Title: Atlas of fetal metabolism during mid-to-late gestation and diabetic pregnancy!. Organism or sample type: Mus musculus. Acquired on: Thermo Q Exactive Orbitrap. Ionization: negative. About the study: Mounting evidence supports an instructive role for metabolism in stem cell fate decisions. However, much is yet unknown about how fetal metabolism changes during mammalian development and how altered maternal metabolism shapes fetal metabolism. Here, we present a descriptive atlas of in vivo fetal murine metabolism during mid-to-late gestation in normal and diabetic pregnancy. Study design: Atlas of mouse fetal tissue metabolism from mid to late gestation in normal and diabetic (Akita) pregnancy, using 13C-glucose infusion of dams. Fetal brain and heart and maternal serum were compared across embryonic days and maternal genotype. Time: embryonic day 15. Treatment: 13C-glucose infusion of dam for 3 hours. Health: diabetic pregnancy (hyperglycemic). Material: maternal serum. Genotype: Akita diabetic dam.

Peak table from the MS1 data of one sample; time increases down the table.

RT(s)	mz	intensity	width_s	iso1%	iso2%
382	224.055	2.4e4	19	-	-
382	224.081	2.3e4	82	-	-
382	175.023	1.8e4	51	-	-
382	94.982	1.7e4	16	-	-
382	129.999	1.3e4	13	-	-
385	287.051	2.7e5	25	13	-
385	103.002	1.7e5	37	-	-
385	146.044	1.3e5	22	-	-
385	133.013	6.7e4	37	-	-
385	334.990	6.6e4	42	-	-
385	308.994	5.9e4	29	-	-
385	311.002	5.8e4	69	-	-
385	184.966	5.1e4	16	-	-
385	195.073	4.6e4	19	-	-
385	359.097	3.9e4	19	-	-
385	246.004	3.7e4	22	-	-
385	333.993	2.0e4	22	-	-
385	192.086	1.8e4	13	-	-
385	306.994	1.8e4	22	-	-
385	134.971	1.7e4	16	-	-
385	301.041	1.5e4	19	-	-
385	183.101	1.3e4	13	-	-
389	248.059	5.5e4	26	-	-
389	173.081	5.4e4	26	-	-
389	316.979	5.0e4	41	-	-
389	135.069	4.2e4	38	-	-
389	228.994	3.5e4	13	-	-
389	94.991	3.0e4	119	-	-
389	188.938	2.1e4	16	-	-
389	123.900	1.8e4	63	-	-
389	262.122	1.7e4	13	-	-
389	140.976	1.6e4	16	-	-
389	253.092	1.4e4	13	-	-
389	236.172	1.4e4	16	-	-
389	88.002	1.3e4	32	-	-
392	102.054	4.2e5	26	-	-
392	197.021	2.4e5	22	-	-
392	331.051	1.8e5	16	-	-
392	333.067	1.3e5	16	-	-
392	189.001	1.1e5	13	-	-
392	359.083	7.8e4	16	-	-
392	347.083	5.8e4	19	-	-
392	378.107	4.6e4	16	-	-
392	167.075	4.3e4	16	-	-
392	361.062	4.2e4	16	-	-
392	228.086	3.9e4	38	-	-
392	332.124	3.1e4	13	-	-
392	154.016	3.0e4	16	-	-
392	184.892	2.8e4	35	-	-
392	327.093	2.8e4	13	-	-
392	227.102	1.8e4	41	-	-
392	453.052	1.7e4	16	-	-
395	359.046	9.5e4	16	-	-
395	326.090	7.2e4	19	-	-
395	316.002	6.8e4	13	-	-
395	211.000	6.8e4	25	-	-
395	318.000	6.3e4	13	-	-
395	313.001	4.3e4	67	-	-
395	246.960	2.6e4	119	-	-
398	140.918	3.5e5	22	-	-
398	142.915	3.2e5	25	-	-
398	214.781	2.9e5	15	-	-
398	216.779	2.7e5	15	-	-
398	212.784	1.4e5	15	-	-
398	224.978	1.3e5	13	-	-
398	258.732	1.3e5	13	-	-
398	228.970	8.6e4	13	-	-
398	332.858	7.5e4	13	-	-
398	279.052	7.3e4	13	-	-
398	202.034	7.0e4	31	-	-
398	279.003	6.4e4	16	-	-
398	330.860	6.2e4	13	-	-
398	257.077	5.6e4	13	-	-
398	402.778	5.5e4	13	-	-
398	205.036	5.2e4	22	-	-
398	253.882	4.7e4	13	-	-
398	124.013	3.2e4	16	-	-
401	252.883	4.9e5	15	-	-
401	216.952	2.3e5	13	-	-
401	448.130	1.6e5	21	-	-
401	182.823	1.5e5	15	-	-
401	168.017	1.4e5	19	-	-
401	339.000	1.3e5	12	-	-
401	337.003	1.2e5	15	-	-
401	218.777	1.1e5	15	-	-
401	323.077	1.1e5	31	-	-
401	190.070	9.4e4	18	-	-
401	185.020	7.3e4	15	-	-
401	358.829	6.6e4	27	-	-
401	411.080	6.5e4	15	-	-
401	282.118	5.8e4	22	-	-
401	255.880	4.7e4	13	-	-
401	356.830	4.4e4	15	-	-
401	360.827	3.8e4	15	-	-
401	357.829	3.1e4	13	-	-
404	239.114	2.6e5	18	-	-
404	136.876	2.4e5	24	-	-
404	249.061	2.4e5	15	19	-
404	138.874	2.3e5	24	-	-
404	293.053	1.6e5	18	-	-
404	267.991	1.5e5	18	-	-
404	239.002	1.3e5	37	-	-
404	292.003	1.3e5	21	-	-
404	290.005	1.2e5	21	-	-
404	202.996	1.1e5	12	-	-
404	269.014	1.0e5	12	-	-
404	290.989	9.3e4	18	-	-
404	272.053	8.4e4	31	-	-
404	135.011	8.2e4	47	-	-
404	184.821	8.1e4	12	-	-
404	288.991	8.0e4	18	-	-
404	140.871	7.6e4	15	-	-
404	332.914	7.2e4	12	-	-
404	80.964	7.1e4	49	-	-
404	167.078	7.0e4	12	-	-
404	135.071	6.1e4	12	-	-
404	295.050	5.7e4	12	-	-
404	273.108	5.0e4	12	-	-
407	181.070	3.9e5	21	-	-
407	366.048	3.8e5	18	-	-
407	368.046	3.6e5	18	-	-
407	364.033	1.9e5	18	-	-
407	330.917	1.8e5	12	-	-
407	286.911	1.7e5	12	-	-
407	285.044	1.6e5	15	-	-
407	336.038	1.6e5	15	-	-
407	209.933	1.4e5	15	-	-
407	110.974	1.4e5	18	-	-
407	225.064	1.3e5	15	-	-
407	280.048	1.3e5	15	-	-
407	333.028	1.2e5	15	-	-
407	365.036	1.1e5	18	-	-
407	334.022	1.1e5	15	-	-
407	312.907	1.0e5	15	-	-
407	273.100	9.5e4	18	-	-
407	261.054	9.3e4	12	-	-
407	224.001	9.2e4	15	-	-
407	384.076	9.0e4	12	-	-
407	650.135	8.9e4	21	-	-
407	363.039	7.5e4	15	-	-
407	288.908	7.1e4	12	-	-
407	213.015	6.7e4	15	-	-
407	157.049	6.5e4	180	-	-
407	100.969	6.4e4	12	-	-
407	203.055	5.9e4	21	-	-
407	183.030	5.8e4	24	-	-
407	160.023	5.4e4	18	-	-
407	232.923	4.4e4	18	-	-
410	319.005	4.8e5	18	19	39
410	247.092	4.7e5	15	-	-
410	94.923	3.8e5	30	-	-
410	289.078	3.6e5	15	-	-
410	292.089	3.6e5	15	-	-
410	223.067	3.4e5	15	-	-
410	96.978	3.3e5	15	-	-
410	236.076	2.8e5	18	-	-
410	236.113	2.0e5	15	-	-
410	322.099	2.0e5	15	-	-
410	214.047	1.9e5	15	-	-
410	313.055	1.9e5	18	-	-
410	561.212	1.9e5	15	-	-
410	97.003	1.9e5	18	-	-
410	96.971	1.9e5	21	-	-
410	338.036	1.7e5	15	-	-
410	301.002	1.6e5	21	-	-
410	303.001	1.5e5	21	-	-
410	335.026	1.4e5	15	-	-
410	282.032	1.4e5	12	-	-
410	220.936	1.3e5	21	-	-
410	318.009	1.3e5	15	-	-
410	348.085	1.3e5	21	-	-
410	176.055	1.2e5	18	-	-
410	294.086	1.2e5	12	-	-
410	189.087	1.1e5	27	-	-
410	138.018	1.1e5	171	-	-
410	206.102	1.0e5	12	-	-
410	281.086	1.0e5	18	-	-
410	220.057	9.6e4	12	-	-
410	361.005	9.5e4	15	-	-
410	314.879	9.2e4	21	-	-
410	176.825	9.2e4	27	-	-
410	190.050	9.0e4	21	-	-
410	291.075	8.9e4	15	-	-
410	388.022	8.7e4	12	-	-
410	150.885	8.4e4	30	-	-
410	110.897	8.3e4	21	-	-
410	152.882	8.3e4	27	-	-
410	290.087	8.1e4	18	-	-
410	531.201	7.9e4	12	-	-
410	98.991	7.6e4	18	-	-
410	130.956	7.5e4	21	-	-
410	312.883	7.3e4	21	-	-
410	567.232	7.0e4	12	-	-
410	349.031	6.9e4	12	-	-
410	290.072	6.6e4	12	-	-
410	304.015	6.4e4	24	-	-
410	384.008	6.0e4	15	-	-
413	275.053	3.8e5	24	-	-
413	162.837	3.6e5	18	-	-
413	438.146	3.5e5	18	-	-
413	160.840	3.0e5	24	-	-
413	338.061	3.0e5	21	-	-
413	344.073	2.6e5	15	-	-
413	158.032	2.6e5	18	-	-
413	96.993	2.3e5	24	-	-
413	351.056	2.2e5	21	-	-
413	218.939	1.9e5	30	-	-
413	96.965	1.9e5	24	-	-
413	96.942	1.9e5	24	-	-
413	72.942	1.6e5	15	-	-
413	277.050	1.6e5	27	-	-
413	157.087	1.5e5	18	-	-
413	263.074	1.3e5	15	-	-
413	156.982	1.3e5	21	-	-
413	140.008	1.2e5	15	-	-
413	340.058	1.2e5	18	-	-
413	209.029	1.1e5	33	-	-
413	72.007	1.0e5	15	-	-
413	373.075	9.9e4	21	-	-
413	70.944	9.7e4	12	-	-
413	189.075	9.5e4	12	-	-
413	118.063	9.3e4	15	-	-
413	259.122	8.7e4	12	-	-
413	305.043	8.7e4	39	-	-
413	118.083	8.1e4	12	-	-
413	408.135	7.6e4	15	-	-
413	258.037	6.6e4	15	-	-
413	259.027	6.2e4	15	-	-
413	178.070	5.0e4	37	-	-
416	161.007	4.1e5	21	-	-
416	96.979	3.3e5	21	-	-
416	214.987	3.1e5	12	-	-
416	96.958	2.8e5	15	-	-
416	216.946	2.6e5	47	-	-
416	96.943	2.2e5	15	-	-
416	468.148	2.2e5	35	35	-
416	327.103	2.1e5	12	-	-
416	274.976	2.1e5	12	-	-
416	96.994	2.0e5	24	-	-
416	299.023	2.0e5	15	-	-
416	306.098	1.8e5	18	-	-
416	96.972	1.7e5	15	-	-
416	263.998	1.5e5	27	-	-
416	117.018	1.3e5	67	-	-
416	265.996	1.2e5	18	-	-
416	460.165	1.1e5	18	-	-
416	96.955	8.8e4	18	-	-
416	102.018	8.4e4	27	-	-
416	306.011	6.8e4	27	-	-
416	226.995	6.3e4	24	-	-
419	263.989	4.3e5	21	-	-
419	261.991	4.3e5	21	-	-
419	215.074	3.7e5	18	-	-
419	195.057	3.7e5	18	-	-
419	215.055	2.5e5	12	-	-
419	195.087	2.4e5	15	-	-
419	216.002	1.6e5	35	-	-
419	115.002	1.6e5	36	-	-
419	292.103	1.6e5	27	-	-
419	328.079	1.2e5	15	-	-
419	216.045	1.2e5	21	-	-
419	179.018	1.2e5	23	-	-
419	118.035	1.1e5	15	-	-
419	98.954	8.6e4	24	-	-
419	108.900	8.6e4	27	-	-
419	96.981	8.0e4	27	-	-
419	159.065	7.8e4	29	-	-
419	132.866	6.6e4	30	-	-
419	178.042	5.7e4	18	-	-
422	221.042	4.4e5	21	-	-
422	391.107	4.2e5	12	24	-
422	133.050	2.9e5	27	-	-
422	388.123	2.1e5	18	-	-
422	134.893	1.8e5	15	-	-
422	196.063	1.3e5	30	-	-
422	96.920	8.3e4	30	-	-
422	404.083	7.4e4	12	-	-
422	276.056	5.1e4	21	-	-
425	194.976	4.6e5	18	-	-
425	316.113	4.5e5	21	23	-
425	199.804	3.3e5	24	-	-
425	115.029	2.7e5	12	-	-
425	381.133	2.2e5	18	-	-
425	381.070	2.2e5	18	-	-
425	190.030	1.8e5	15	-	-
425	352.091	1.7e5	18	-	-
425	212.019	1.5e5	15	-	-
425	378.122	1.4e5	15	-	-
425	324.061	1.1e5	14	-	-
425	292.071	9.6e4	15	-	-
425	154.081	9.3e4	23	-	-
425	425.062	9.0e4	12	-	-
428	353.087	3.8e5	17	-	-
428	195.120	2.9e5	23	-	-
428	215.009	2.9e5	38	-	-
428	215.048	2.6e5	41	-	-
428	215.051	2.5e5	35	-	-
428	293.009	2.5e5	20	-	-
428	221.063	1.9e5	32	-	-
428	223.055	1.9e5	41	-	-
428	103.029	1.8e5	12	-	-
428	190.037	1.7e5	15	-	-
428	121.039	1.7e5	12	-	-
428	220.963	1.6e5	41	-	-
428	217.081	1.4e5	23	-	-
428	365.071	1.4e5	15	-	-
428	403.080	1.4e5	20	-	-
428	195.030	1.2e5	23	-	-
428	233.042	1.2e5	38	-	-
428	340.022	1.1e5	12	-	-
428	337.098	1.1e5	17	-	-
428	318.094	1.1e5	14	-	-
428	295.005	9.1e4	17	-	-
428	395.094	9.1e4	26	-	-
428	347.073	8.4e4	14	-	-
428	170.056	8.2e4	14	-	-
428	223.136	5.5e4	20	-	-
431	215.045	4.3e5	44	-	-
431	221.017	2.2e5	38	-	-
431	89.013	2.0e5	15	-	-
431	285.074	1.7e5	20	-	-
431	115.002	1.3e5	98	-	-
431	221.060	1.3e5	20	-	-
431	155.057	1.1e5	17	-	-
431	183.962	9.8e4	12	-	-
431	223.012	8.0e4	20	-	-
434	288.084	4.2e5	23	-	-
434	217.017	3.3e5	26	-	-
434	470.112	2.8e5	20	36	-
434	181.964	2.7e5	12	-	-
434	89.042	2.5e5	12	-	-
434	145.039	2.4e5	26	-	-
434	166.037	2.4e5	14	-	-
434	495.161	2.3e5	26	43	-
434	277.032	1.9e5	41	-	-
434	179.027	1.9e5	35	-	-
434	297.107	1.6e5	14	-	-
434	349.110	9.6e4	20	-	-
434	469.115	8.1e4	12	-	-
434	207.050	7.5e4	76	-	-
434	162.956	6.9e4	317	-	-
434	180.086	6.9e4	26	-	-
434	193.025	4.7e4	20	-	-
437	407.078	4.5e5	18	-	-
437	147.065	4.2e5	26	-	-
437	462.126	4.1e5	23	34	-
437	215.017	3.8e5	38	-	-
437	214.990	3.7e5	35	-	-
437	217.020	3.1e5	26	-	-
437	221.087	2.4e5	41	-	-
437	310.114	2.3e5	14	-	-
437	123.989	2.3e5	20	-	-
437	215.014	2.1e5	41	-	-
437	221.138	1.9e5	32	-	-
437	215.004	1.6e5	47	-	-
437	282.050	1.5e5	18	-	-
437	340.144	1.3e5	26	-	-
437	279.076	1.3e5	12	-	-
437	294.027	1.3e5	26	-	-
437	216.986	1.2e5	26	-	-
437	501.181	9.8e4	26	-	-
437	223.084	7.4e4	35	-	-
437	165.057	5.3e4	17	-	-
437	494.165	4.9e4	23	-	-
440	217.063	4.8e5	41	-	-
440	91.049	4.2e5	17	-	-
440	116.033	3.2e5	29	-	-
440	122.043	3.2e5	32	-	-
440	268.103	3.0e5	17	-	-
440	179.080	2.9e5	23	-	-
440	371.158	2.9e5	23	-	-
440	89.032	2.7e5	26	-	-
440	112.050	2.5e5	43	-	-
440	89.043	2.4e5	20	-	-
440	386.144	2.2e5	17	-	-
440	90.017	1.9e5	38	-	-
440	511.158	1.9e5	14	-	-
440	217.071	1.9e5	53	-	-
440	435.137	1.5e5	20	-	-
440	166.061	1.4e5	26	-	-
440	277.057	1.3e5	17	-	-
440	505.103	1.2e5	14	-	-
440	113.054	1.2e5	29	-	-
440	101.050	1.1e5	26	-	-
440	251.016	1.1e5	18	-	-
440	225.053	1.1e5	38	-	-
440	119.047	9.5e4	26	-	-
440	182.937	9.1e4	29	-	-
440	134.043	7.3e4	17	-	-
440	153.015	6.2e4	32	-	-
442	124.000	4.9e5	12	-	-
442	187.071	4.6e5	23	15	22
442	72.991	2.2e5	53	-	-
442	125.016	2.1e5	17	-	-
442	215.055	2.0e5	47	-	-
442	123.999	1.9e5	14	-	-
442	124.024	1.9e5	20	-	-
442	115.038	1.8e5	41	-	-
442	100.029	1.7e5	32	-	-
442	99.007	1.6e5	50	-	-
